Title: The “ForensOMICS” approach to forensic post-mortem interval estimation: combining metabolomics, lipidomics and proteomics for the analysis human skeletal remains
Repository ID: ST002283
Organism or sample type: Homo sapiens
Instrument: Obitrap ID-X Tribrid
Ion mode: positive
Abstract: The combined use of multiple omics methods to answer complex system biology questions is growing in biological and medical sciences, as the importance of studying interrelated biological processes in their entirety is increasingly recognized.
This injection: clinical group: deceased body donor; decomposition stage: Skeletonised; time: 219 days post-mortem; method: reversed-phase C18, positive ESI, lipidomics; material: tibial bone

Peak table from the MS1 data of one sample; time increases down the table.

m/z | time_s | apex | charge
780.5770 | 427 | 2.2e5 | -
544.5101 | 427 | 2.2e5 | -
824.7104 | 427 | 1.8e5 | -
621.5446 | 428 | 8.6e5 | 1
806.5923 | 428 | 6.1e5 | 1
512.5055 | 428 | 5.7e5 | 1
644.6207 | 428 | 5.7e5 | 1
548.5055 | 428 | 4.9e5 | 1
588.4995 | 428 | 3.5e5 | -
465.3791 | 428 | 2.7e5 | -
506.4946 | 428 | 2.6e5 | -
454.3489 | 428 | 2.2e5 | -
370.3570 | 428 | 2.0e5 | -
706.5295 | 429 | 6.2e5 | 1
665.7990 | 429 | 5.4e5 | -
589.5686 | 429 | 4.0e5 | -
936.6643 | 429 | 3.4e5 | -
469.4997 | 429 | 2.8e5 | -
682.5790 | 429 | 2.8e5 | -
718.5772 | 429 | 2.3e5 | -
584.5026 | 429 | 2.2e5 | -
685.5671 | 429 | 2.2e5 | -
608.0998 | 429 | 1.9e5 | -
613.5454 | 429 | 6.2e5 | 1
837.0925 | 429 | 3.0e5 | -
846.3118 | 429 | 2.4e5 | -
788.5905 | 430 | 9.5e5 | 1
369.3536 | 430 | 8.4e5 | -
747.5696 | 430 | 7.9e5 | -
964.7165 | 430 | 6.9e5 | -
818.2812 | 430 | 6.0e5 | 1
487.3624 | 430 | 5.1e5 | -
689.5616 | 430 | 4.9e5 | 1
835.6224 | 430 | 4.4e5 | -
1009.7467 | 430 | 4.3e5 | -
585.4784 | 430 | 4.1e5 | -
578.5141 | 430 | 3.8e5 | -
717.5575 | 430 | 3.4e5 | -
531.3886 | 430 | 3.3e5 | -
924.6459 | 430 | 3.2e5 | -
973.7921 | 430 | 2.9e5 | -
994.7536 | 430 | 2.5e5 | -
968.6689 | 430 | 2.4e5 | -
635.5242 | 430 | 2.4e5 | -
517.3728 | 430 | 2.4e5 | -
610.5787 | 430 | 2.4e5 | -
745.5909 | 430 | 2.2e5 | -
641.7796 | 430 | 2.2e5 | -
589.5003 | 430 | 2.0e5 | -
628.3874 | 430 | 2.0e5 | -
906.7018 | 430 | 2.0e5 | -
627.7721 | 430 | 2.0e5 | -
703.4719 | 430 | 9.0e5 | 1
663.4792 | 430 | 8.9e5 | 1
590.4771 | 430 | 7.5e5 | -
422.3499 | 430 | 4.3e5 | -
532.3870 | 430 | 3.8e5 | -
870.6081 | 430 | 3.7e5 | 1
572.4655 | 430 | 3.2e5 | -
786.6625 | 430 | 2.2e5 | -
706.5771 | 430 | 2.2e5 | -
528.4793 | 430 | 2.1e5 | -
726.5502 | 431 | 7.6e5 | -
727.5509 | 431 | 6.5e5 | 1
591.4879 | 431 | 4.2e5 | -
749.5417 | 431 | 2.1e5 | -
772.5868 | 431 | 1.0e6 | 1
556.5314 | 431 | 7.8e5 | 1
464.3753 | 431 | 5.2e5 | -
583.0773 | 431 | 4.0e5 | -
569.4555 | 431 | 3.5e5 | -
972.7888 | 432 | 3.4e5 | -
467.4154 | 432 | 3.2e5 | -
1170.8598 | 432 | 2.5e5 | -
698.5153 | 432 | 2.4e5 | -
572.9355 | 432 | 2.4e5 | -
664.6058 | 432 | 2.0e5 | -
661.4894 | 432 | 2.0e5 | -
566.5676 | 432 | 1.9e5 | -
575.4146 | 433 | 3.3e5 | -
946.6573 | 433 | 2.0e5 | -
514.4238 | 433 | 1.9e5 | -
585.4331 | 433 | 6.9e5 | 1
696.0138 | 433 | 2.0e5 | -
698.5951 | 433 | 1.8e5 | -
539.3859 | 434 | 4.6e5 | -
643.5307 | 434 | 3.5e5 | -
602.4448 | 434 | 6.2e5 | -
621.7723 | 435 | 5.5e5 | 1
480.4278 | 435 | 3.4e5 | -
546.4875 | 435 | 5.4e5 | -
509.7011 | 435 | 2.8e5 | -
739.5392 | 435 | 2.2e5 | -
1055.6764 | 435 | 2.2e5 | -
695.4833 | 435 | 2.1e5 | -
461.3653 | 435 | 1.9e5 | -
607.4593 | 435 | 1.9e5 | -
690.9988 | 436 | 3.0e5 | -
688.5896 | 436 | 2.0e5 | -
506.4950 | 437 | 9.7e5 | 1
570.5472 | 437 | 7.0e5 | 1
835.2226 | 437 | 3.0e5 | 1
547.4913 | 437 | 2.6e5 | -
687.5461 | 437 | 2.4e5 | -
691.5267 | 437 | 1.9e5 | -
834.2220 | 438 | 3.4e5 | -
806.6737 | 438 | 2.0e5 | -
578.7487 | 438 | 2.1e5 | -
494.5317 | 439 | 2.1e5 | -
853.5817 | 439 | 3.6e5 | 1
834.7065 | 439 | 2.7e5 | 1
875.5639 | 439 | 1.8e5 | 1
584.4749 | 440 | 1.0e6 | -
536.5057 | 440 | 8.8e5 | 1
750.6263 | 440 | 8.5e5 | 1
870.6084 | 440 | 7.7e5 | 1
554.5159 | 440 | 7.2e5 | 1
626.4776 | 440 | 6.8e5 | 1
924.6614 | 440 | 4.8e5 | 1
692.5246 | 440 | 4.0e5 | 1
512.5055 | 440 | 3.0e5 | 1
600.5217 | 440 | 2.9e5 | -
379.3632 | 440 | 2.8e5 | -
576.4979 | 440 | 2.8e5 | -
593.5525 | 440 | 2.5e5 | -
634.5584 | 440 | 2.3e5 | -
739.5390 | 440 | 2.3e5 | -
808.6903 | 440 | 2.1e5 | -
665.4659 | 440 | 1.9e5 | 3
756.6006 | 441 | 6.7e5 | 1
604.4956 | 441 | 6.3e5 | 1
654.5324 | 441 | 3.8e5 | 1
677.5618 | 442 | 2.6e5 | -
778.5832 | 442 | 2.0e5 | -
612.5214 | 442 | 5.7e5 | 1
636.7824 | 442 | 4.7e5 | -
564.4795 | 442 | 2.8e5 | -
759.6364 | 442 | 2.3e5 | -
734.5712 | 443 | 7.4e5 | 1
522.5991 | 443 | 7.0e5 | 1
680.8087 | 443 | 2.3e5 | -
514.4245 | 443 | 2.0e5 | -
781.6190 | 443 | 2.6e5 | -
511.4041 | 443 | 2.0e5 | -
815.6657 | 444 | 2.0e5 | -
518.4951 | 445 | 4.5e5 | -
798.6030 | 445 | 2.6e5 | -
734.4924 | 445 | 2.6e5 | -
538.5211 | 445 | 6.4e5 | 1
733.6145 | 446 | 4.3e5 | -
548.5221 | 446 | 3.0e5 | -
782.5690 | 446 | 2.7e5 | -
695.5130 | 447 | 1.8e5 | -
730.5395 | 448 | 9.8e5 | 1
1080.8007 | 448 | 9.4e5 | 1
477.4799 | 448 | 7.8e5 | 1
570.5473 | 448 | 7.7e5 | 1
1037.7777 | 448 | 6.6e5 | 1
1052.7689 | 448 | 6.3e5 | -
876.6635 | 448 | 5.3e5 | 1
760.5457 | 448 | 4.7e5 | -
576.4133 | 448 | 4.7e5 | 1
519.3789 | 448 | 4.6e5 | -
638.9749 | 448 | 4.5e5 | -
744.5864 | 448 | 4.3e5 | -
585.4428 | 448 | 3.1e5 | -
794.5598 | 448 | 2.8e5 | -
526.5211 | 448 | 2.4e5 | -
630.4787 | 448 | 2.3e5 | -
484.3830 | 448 | 2.0e5 | -
508.4588 | 448 | 2.0e5 | -
748.5731 | 448 | 1.9e5 | -
762.0534 | 448 | 1.9e5 | -
674.0008 | 448 | 1.8e5 | -
776.5768 | 449 | 1.0e6 | 1
860.6686 | 449 | 1.0e6 | -
1168.8525 | 449 | 9.7e5 | 1
1124.8267 | 449 | 8.7e5 | 1
628.4651 | 449 | 8.4e5 | -
672.5279 | 449 | 7.4e5 | -
423.4694 | 449 | 7.0e5 | 1
878.6432 | 449 | 6.3e5 | -
1096.7955 | 449 | 6.2e5 | 1
716.5543 | 449 | 6.1e5 | -
1008.7430 | 449 | 6.0e5 | -
689.5262 | 449 | 5.4e5 | 1
1140.8218 | 449 | 4.9e5 | -
582.5628 | 449 | 4.9e5 | 1
1184.8481 | 449 | 4.7e5 | 1
880.6170 | 449 | 4.5e5 | -
629.5048 | 449 | 4.1e5 | -
804.6075 | 449 | 3.8e5 | -
822.5757 | 449 | 3.7e5 | -
598.4907 | 449 | 3.5e5 | -
700.5592 | 449 | 3.3e5 | -
612.5059 | 449 | 3.1e5 | -
674.5028 | 449 | 3.1e5 | -
966.6970 | 449 | 2.7e5 | -
783.5683 | 449 | 2.7e5 | -
1092.8521 | 449 | 2.7e5 | -
